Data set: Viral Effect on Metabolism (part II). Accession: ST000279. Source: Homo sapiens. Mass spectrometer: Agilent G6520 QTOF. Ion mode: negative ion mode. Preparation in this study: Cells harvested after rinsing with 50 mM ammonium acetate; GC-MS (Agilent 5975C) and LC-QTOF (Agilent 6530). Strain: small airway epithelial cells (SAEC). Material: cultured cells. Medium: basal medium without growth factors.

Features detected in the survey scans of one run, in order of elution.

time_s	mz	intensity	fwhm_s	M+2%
2045	432.257	9.8e2	8	-
2047	345.088	1.5e3	65	-
2047	291.101	1.2e3	20	-
2048	230.990	2.9e3	77	-
2048	210.927	1.2e3	18	-
2050	194.939	1.3e3	16	-
2051	344.984	1.3e3	8	-
2051	352.035	1.2e3	60	-
2051	407.277	9.7e2	53	-
2053	271.013	9.8e2	4	-
2055	334.144	9.3e2	16	-
2058	194.056	9.4e2	14	-
2061	116.999	9.2e2	20	-
2062	248.054	1.4e3	11	-
2063	194.936	1.3e3	20	-
2063	234.046	1.1e3	16	-
2064	194.059	1.1e3	14	-
2065	212.074	1.0e3	33	-
2067	286.049	9.3e2	24	-
2068	291.101	1.1e3	15	-
2071	430.973	1.6e3	102	-
2072	248.051	1.6e3	42	-
2072	271.014	1.1e3	13	-
2072	969.007	9.3e2	11	-
2073	416.267	1.3e3	99	-
2074	263.042	2.2e3	36	-
2076	344.985	1.2e3	22	-
2077	248.052	1.4e3	12	-
2078	183.007	1.1e3	39	-
2084	291.098	1.3e3	10	-
2084	344.989	1.1e3	8	-
2085	230.991	2.5e3	7	-
2085	132.999	9.5e2	9	-
2087	419.240	9.4e2	7	-
2090	194.056	1.1e3	15	-
2093	287.100	9.7e2	22	-
2095	311.170	1.2e3	8	-
